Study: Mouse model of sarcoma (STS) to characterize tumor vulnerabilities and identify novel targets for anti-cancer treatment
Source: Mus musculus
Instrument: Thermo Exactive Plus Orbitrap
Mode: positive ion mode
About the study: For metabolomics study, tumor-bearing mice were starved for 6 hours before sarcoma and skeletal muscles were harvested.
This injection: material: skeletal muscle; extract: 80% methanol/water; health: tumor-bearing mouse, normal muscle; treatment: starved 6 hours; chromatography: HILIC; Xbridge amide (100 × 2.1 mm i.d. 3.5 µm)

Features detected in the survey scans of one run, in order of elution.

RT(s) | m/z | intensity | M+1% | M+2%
534 | 170.033 | 2.2e5 | - | -
534 | 78.956 | 2.0e5 | - | -
534 | 222.030 | 1.4e5 | 25 | -
534 | 298.994 | 1.3e5 | - | -
534 | 196.878 | 1.2e5 | - | -
534 | 387.011 | 8.7e4 | - | -
534 | 279.086 | 7.5e4 | - | -
534 | 234.834 | 5.0e4 | - | -
534 | 465.994 | 4.1e4 | - | -
534 | 429.241 | 2.7e4 | - | -
535 | 232.842 | 3.3e5 | - | -
535 | 162.900 | 2.6e5 | - | -
535 | 316.786 | 2.1e5 | - | -
535 | 207.989 | 1.9e5 | - | -
535 | 276.832 | 1.5e5 | - | -
535 | 252.919 | 1.4e5 | - | -
535 | 158.041 | 1.4e5 | - | -
535 | 176.894 | 1.2e5 | - | -
535 | 306.775 | 1.2e5 | - | -
535 | 370.754 | 1.1e5 | - | -
535 | 232.074 | 1.1e5 | - | -
535 | 252.806 | 1.1e5 | - | -
535 | 236.941 | 1.0e5 | - | -
535 | 157.046 | 1.0e5 | - | -
535 | 336.949 | 6.2e4 | - | -
535 | 296.067 | 4.8e4 | - | -
535 | 259.985 | 4.1e4 | - | -
535 | 308.773 | 3.4e4 | - | -
536 | 214.850 | 3.5e5 | - | -
536 | 314.845 | 1.3e5 | - | -
536 | 317.042 | 9.9e4 | - | -
536 | 94.927 | 8.4e4 | - | -
536 | 255.894 | 4.6e4 | - | -
536 | 458.790 | 3.9e4 | - | -
537 | 356.856 | 3.1e5 | - | -
537 | 526.774 | 2.5e5 | - | -
537 | 136.932 | 2.2e5 | - | -
537 | 632.781 | 1.9e5 | - | -
537 | 138.933 | 1.2e5 | - | -
537 | 176.863 | 8.9e4 | - | -
537 | 350.783 | 8.5e4 | - | -
537 | 193.911 | 8.1e4 | - | -
537 | 634.762 | 5.6e4 | - | -
537 | 176.901 | 5.5e4 | - | -
539 | 291.888 | 4.5e5 | - | -
539 | 474.803 | 3.3e5 | - | -
539 | 624.750 | 2.9e5 | - | -
539 | 706.695 | 2.5e5 | 32 | -
539 | 336.872 | 2.2e5 | - | -
539 | 408.806 | 2.1e5 | - | -
539 | 722.728 | 2.0e5 | - | -
539 | 446.763 | 2.0e5 | - | -
539 | 77.927 | 1.8e5 | - | -
539 | 610.718 | 1.8e5 | - | -
539 | 626.750 | 1.8e5 | - | -
539 | 378.843 | 1.7e5 | - | -
539 | 785.704 | 1.7e5 | - | -
539 | 136.922 | 1.5e5 | - | -
539 | 280.866 | 1.5e5 | - | -
539 | 834.692 | 1.4e5 | - | -
539 | 410.804 | 1.4e5 | - | -
539 | 835.690 | 1.3e5 | 66 | -
539 | 506.783 | 1.2e5 | - | -
539 | 456.791 | 1.2e5 | - | -
539 | 805.675 | 1.1e5 | - | -
539 | 380.840 | 1.0e5 | - | -
539 | 883.681 | 9.3e4 | - | -
539 | 172.907 | 9.3e4 | - | -
539 | 738.712 | 8.6e4 | - | -
539 | 782.765 | 8.4e4 | - | -
539 | 808.671 | 8.4e4 | - | -
539 | 222.824 | 8.2e4 | - | -
539 | 180.878 | 7.4e4 | - | -
539 | 239.917 | 7.1e4 | - | -
539 | 196.903 | 6.8e4 | - | -
539 | 476.905 | 3.7e4 | - | -
539 | 357.963 | 3.2e4 | - | -
540 | 670.761 | 4.6e5 | 17 | -
540 | 684.788 | 3.5e5 | - | -
540 | 696.781 | 3.4e5 | 43 | -
540 | 826.778 | 3.1e5 | - | -
540 | 715.749 | 3.0e5 | - | -
540 | 669.764 | 2.8e5 | - | -
540 | 686.787 | 2.2e5 | - | -
540 | 552.810 | 2.0e5 | - | -
540 | 588.753 | 2.0e5 | - | -
540 | 588.811 | 2.0e5 | - | -
540 | 736.717 | 1.8e5 | - | -
540 | 638.739 | 1.8e5 | - | -
540 | 846.741 | 1.7e5 | - | -
540 | 735.717 | 1.6e5 | - | -
540 | 632.803 | 1.6e5 | - | -
540 | 710.826 | 1.5e5 | - | -
540 | 662.792 | 1.4e5 | - | -
540 | 136.931 | 1.4e5 | - | -
540 | 490.884 | 1.4e5 | - | -
540 | 652.786 | 1.3e5 | - | -
540 | 766.239 | 1.2e5 | - | -
540 | 688.725 | 1.2e5 | - | -
540 | 448.761 | 1.1e5 | - | -
540 | 554.809 | 1.1e5 | - | -
540 | 140.943 | 1.0e5 | - | -
540 | 654.743 | 9.9e4 | - | -
540 | 604.760 | 9.8e4 | - | -
540 | 74.084 | 9.8e4 | - | -
540 | 346.910 | 9.7e4 | - | -
540 | 540.763 | 9.1e4 | - | -
540 | 664.789 | 9.0e4 | - | -
540 | 566.814 | 8.0e4 | - | -
540 | 730.798 | 7.7e4 | - | -
540 | 614.849 | 7.5e4 | - | -
540 | 808.804 | 7.2e4 | - | -
540 | 83.722 | 7.1e4 | - | -
540 | 709.738 | 4.0e4 | - | -
540 | 864.215 | 3.7e4 | - | -
540 | 295.933 | 3.4e4 | - | -
540 | 107.717 | 2.9e4 | - | -
541 | 86.909 | 4.5e5 | - | -
541 | 416.856 | 4.3e5 | - | -
541 | 716.749 | 4.1e5 | 52 | -
541 | 768.735 | 3.7e5 | 20 | -
541 | 388.861 | 3.6e5 | - | -
541 | 866.715 | 3.5e5 | - | -
541 | 83.222 | 2.5e5 | - | -
541 | 814.726 | 2.4e5 | - | -
541 | 182.889 | 2.2e5 | - | -
541 | 748.763 | 2.1e5 | - | -
541 | 629.807 | 1.9e5 | - | -
541 | 806.806 | 1.9e5 | - | -
541 | 652.745 | 1.8e5 | - | -
541 | 646.793 | 1.7e5 | - | -
541 | 647.792 | 1.7e5 | - | -
541 | 686.728 | 1.6e5 | - | -
541 | 750.721 | 1.4e5 | - | -
541 | 744.770 | 1.4e5 | - | -
541 | 236.903 | 1.3e5 | - | -
541 | 418.854 | 1.3e5 | - | -
541 | 712.786 | 1.2e5 | - | -
541 | 808.766 | 1.2e5 | - | -
541 | 848.698 | 1.1e5 | - | -
541 | 572.883 | 1.1e5 | - | -
541 | 800.714 | 1.0e5 | - | -
541 | 882.682 | 1.0e5 | - | -
541 | 80.533 | 9.9e4 | - | -
541 | 588.861 | 9.6e4 | - | -
541 | 358.854 | 9.3e4 | - | -
541 | 184.886 | 9.3e4 | - | -
541 | 752.719 | 8.3e4 | - | -
541 | 554.769 | 7.9e4 | - | -
541 | 810.763 | 7.4e4 | - | -
541 | 436.866 | 7.1e4 | - | -
541 | 816.226 | 6.7e4 | 155 | -
541 | 880.742 | 5.8e4 | - | -
541 | 248.933 | 4.1e4 | - | -
541 | 516.872 | 3.8e4 | - | -
541 | 70.090 | 3.0e4 | - | -
541 | 240.911 | 2.9e4 | - | -
541 | 85.192 | 2.8e4 | - | -
542 | 392.907 | 4.1e5 | 7 | -
542 | 618.772 | 4.1e5 | 49 | 19
542 | 804.673 | 3.8e5 | - | -
542 | 471.811 | 3.6e5 | - | -
542 | 617.772 | 3.3e5 | - | -
542 | 373.833 | 3.2e5 | - | -
542 | 708.829 | 3.1e5 | - | -
542 | 806.673 | 2.9e5 | - | -
542 | 695.781 | 2.6e5 | - | -
542 | 294.880 | 2.6e5 | - | -
542 | 710.789 | 2.5e5 | - | -
542 | 454.833 | 2.5e5 | - | -
542 | 650.787 | 2.5e5 | - | -
542 | 637.740 | 2.2e5 | - | -
542 | 222.900 | 1.9e5 | - | -
542 | 390.859 | 1.8e5 | - | -
542 | 490.834 | 1.8e5 | - | -
542 | 813.726 | 1.8e5 | - | -
542 | 708.696 | 1.7e5 | - | -
542 | 667.263 | 1.6e5 | 68 | 46
542 | 745.770 | 1.6e5 | 48 | -
542 | 124.923 | 1.5e5 | - | -
542 | 794.758 | 1.4e5 | - | -
542 | 597.804 | 1.4e5 | - | -
542 | 717.251 | 1.3e5 | - | -
542 | 564.815 | 1.3e5 | - | -
542 | 598.804 | 1.2e5 | 53 | -
542 | 334.914 | 1.2e5 | - | -
542 | 236.906 | 1.1e5 | - | -
542 | 702.737 | 1.0e5 | - | -
542 | 616.807 | 9.9e4 | - | -
542 | 848.738 | 8.2e4 | - | -
542 | 787.702 | 8.1e4 | 80 | -
542 | 606.760 | 6.9e4 | - | -
542 | 360.813 | 6.6e4 | - | -
542 | 639.241 | 6.4e4 | - | -
542 | 583.280 | 6.2e4 | - | -
542 | 132.211 | 3.5e4 | - | -
542 | 121.916 | 3.3e4 | - | -
542 | 150.956 | 3.3e4 | - | -
542 | 322.875 | 3.1e4 | - | -
543 | 176.884 | 3.3e5 | - | -
